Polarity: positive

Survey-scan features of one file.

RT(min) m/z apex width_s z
5.15 615.114 1.2e2 6 -
5.15 541.184 1.1e2 4 -
5.15 335.056 1.0e2 6 -
5.15 612.101 8.7e1 4 -
5.15 421.154 7.7e1 3 -
5.17 182.079 8.1e1 6 -
5.19 827.319 4.4e1 7 -
5.20 209.151 1.4e2 5 -
5.20 191.142 1.3e2 6 -
5.22 371.197 3.7e1 6 -
5.24 635.262 5.6e2 4 1
5.24 651.258 3.2e2 9 1
5.24 513.199 7.8e1 4 -
5.24 468.206 7.7e1 3 -
5.24 500.195 6.8e1 11 -
5.24 683.250 5.5e1 8 -
5.24 607.272 4.5e1 6 -
5.25 589.259 1.4e2 5 1
5.25 590.251 4.7e1 7 -
5.29 559.090 5.0e1 4 -
5.31 747.315 3.4e2 5 -
5.32 140.992 5.9e1 29 -
5.34 617.252 8.9e1 7 -
5.34 335.058 3.7e1 7 -
5.36 191.141 1.9e2 3 -
5.36 133.100 9.0e1 4 -
5.36 763.309 6.6e1 10 -
5.37 823.330 9.8e2 4 1
5.37 700.263 3.9e2 4 -
5.37 839.325 3.5e2 4 1
5.37 633.248 1.8e2 5 1
5.37 124.075 4.9e1 8 -
5.39 666.269 6.9e1 6 -
5.42 615.117 1.4e2 5 -
5.42 613.110 4.4e1 7 -
5.44 541.184 2.1e2 4 -
5.44 141.958 8.9e1 81 -
5.46 466.091 9.1e2 4 1
5.46 667.249 4.5e1 5 -
5.49 662.270 8.4e1 5 -
5.51 175.147 9.5e1 6 -
5.54 158.960 1.1e2 213 -
5.58 633.248 2.4e2 5 -
5.58 186.966 7.9e1 14 -
5.59 140.952 6.8e1 98 -
5.61 683.251 4.7e1 20 -
5.63 457.199 2.7e2 4 -
5.63 140.992 6.0e1 30 -
5.63 839.323 5.3e1 6 -
5.65 111.016 1.3e2 5 -
5.68 139.986 4.3e1 86 -
5.70 500.198 9.5e1 6 -
5.70 140.949 4.6e1 6 -
5.73 601.255 6.6e1 7 -
5.73 123.066 4.2e1 9 -
5.75 603.273 4.4e3 5 1
5.75 777.326 9.6e2 4 1
5.75 635.262 2.4e2 5 1
5.75 481.211 2.2e2 7 -
5.75 638.280 6.6e1 7 -
5.75 698.241 6.0e1 7 -
5.75 123.069 5.4e1 8 -
5.75 775.165 5.3e1 5 -
5.75 329.095 4.1e1 5 -
5.76 649.280 4.5e3 4 1
5.76 526.211 9.0e2 4 -
5.76 633.248 7.4e2 4 1
5.76 665.274 6.6e2 6 1
5.76 209.150 3.7e2 5 1
5.76 482.220 3.6e2 6 -
5.76 617.255 3.0e2 5 1
5.76 705.199 2.5e2 4 -
5.76 191.141 2.2e2 5 -
5.76 513.120 2.0e2 7 -
5.76 697.265 1.3e2 6 -
5.76 510.113 1.2e2 9 -
5.76 621.279 1.2e2 6 -
5.76 707.199 1.1e2 5 -
5.76 353.097 9.3e1 3 -
5.76 589.257 7.4e1 5 -
5.76 571.245 7.4e1 6 -
5.76 303.130 7.3e1 6 -
5.76 538.145 7.0e1 3 -
5.76 776.165 6.6e1 5 -
5.76 615.268 6.6e1 6 -
5.76 330.098 6.4e1 6 -
5.76 287.136 6.4e1 8 -
5.76 241.610 6.4e1 3 -
5.76 653.269 6.1e1 8 -
5.76 344.089 4.9e1 7 -
5.76 109.063 4.8e1 4 -
5.78 457.200 7.4e2 5 1
5.78 677.270 1.4e2 8 1
5.78 615.118 1.0e2 4 -
5.78 823.318 4.6e1 10 -
5.78 555.179 3.7e1 8 -
5.80 793.318 7.3e2 4 1
5.80 809.313 5.2e2 5 1
5.80 747.315 2.5e2 5 -
5.80 841.304 9.1e1 4 1
5.80 541.186 5.1e1 6 -
5.80 825.307 5.0e1 7 1
5.82 791.312 3.9e1 6 -
5.83 693.270 1.1e2 7 1
5.83 154.965 4.1e1 52 -
5.87 439.190 3.3e2 4 -
5.87 191.141 2.9e2 4 -
5.87 262.966 3.9e1 7 -
5.88 486.175 7.8e1 4 -
5.88 632.273 7.0e1 10 -
5.88 133.100 5.0e1 6 -
5.93 679.255 2.3e2 7 1
5.93 155.059 7.0e1 6 -
5.93 186.956 5.9e1 22 -
5.93 112.015 3.9e1 21 -
5.95 540.191 9.7e1 11 1
5.95 838.354 8.2e1 5 -
5.95 528.187 5.5e1 8 -
5.97 603.268 4.7e1 9 -
5.99 647.265 1.6e2 10 -
5.99 124.075 3.9e1 12 -
6.00 619.268 3.4e3 5 1
6.00 635.263 8.5e2 5 1
6.00 631.269 2.6e2 6 1
6.00 675.194 1.6e2 5 -
6.00 338.091 1.4e2 5 2
6.00 651.257 1.2e2 8 1
6.00 649.266 1.1e2 6 -
6.00 287.134 8.7e1 4 -
6.00 339.089 8.7e1 4 2
6.00 329.088 7.3e1 4 2
6.00 618.254 5.6e1 11 -
6.00 650.259 5.5e1 6 -
6.00 655.236 4.6e1 6 -
6.00 452.215 3.9e1 4 -
6.02 573.263 8.3e2 5 -
6.02 575.273 2.0e2 5 1
6.02 667.255 1.4e2 6 -
6.02 512.192 8.7e1 7 -
6.02 718.188 7.9e1 6 1
6.02 623.272 5.0e1 8 -
6.02 345.078 4.6e1 7 -
6.04 633.251 2.3e2 8 1
6.04 111.017 1.2e2 6 -
6.05 791.303 1.2e2 9 -
6.05 355.112 1.1e2 5 -
6.05 325.106 1.1e2 5 -
6.05 693.273 9.4e1 6 -
6.05 809.302 4.8e1 5 -
6.05 694.263 4.1e1 4 -
6.07 140.994 7.1e1 14 -
6.07 140.948 6.6e1 9 -
6.09 175.145 6.9e1 7 -
6.09 680.253 5.4e1 12 -
6.10 191.142 6.4e1 6 -
6.10 681.262 5.3e1 6 -
6.10 542.206 4.7e1 15 -
6.10 457.196 4.1e1 8 -
6.12 301.113 3.0e2 5 -
6.12 333.138 1.2e2 5 -
6.12 186.968 7.1e1 6 -
6.14 663.256 2.7e2 23 1
6.16 663.260 2.6e2 24 1
6.16 209.150 5.6e1 9 -
6.16 133.974 4.9e1 42 -
6.17 645.250 4.6e1 13 -
6.17 602.260 4.3e1 10 -
6.21 617.255 6.2e2 5 1
6.21 665.271 3.9e2 8 1
6.21 697.266 1.5e2 4 -
6.21 661.247 7.8e1 8 1
6.21 526.210 6.7e1 4 -
6.21 603.272 6.3e1 6 -
6.24 823.336 6.6e1 6 -
6.29 140.990 7.9e1 57 -
6.36 599.120 4.7e2 7 1
6.36 209.151 1.6e2 6 1
6.36 335.056 1.2e2 7 -
6.36 711.253 5.5e1 11 -
6.36 603.116 5.4e1 7 -
6.36 635.276 4.9e1 8 -
6.36 390.976 3.8e1 4 -
6.38 543.198 1.7e3 8 1
6.38 617.285 3.3e2 5 1
6.38 679.279 3.3e2 8 1
6.38 663.283 2.4e2 8 -
6.38 805.321 1.1e2 6 -
6.38 695.271 8.9e1 10 -
6.38 835.335 6.4e1 5 -
6.38 538.210 5.1e1 4 -
6.39 560.222 2.2e2 7 -
6.39 661.273 2.2e2 4 -
6.39 596.112 1.6e2 11 -
6.39 597.118 1.2e2 7 -
6.39 662.265 8.9e1 9 -
6.39 941.236 6.7e1 4 -
6.39 341.117 5.8e1 6 -
6.39 936.224 5.2e1 7 1
6.39 574.245 5.1e1 7 -
6.39 192.141 4.7e1 7 -
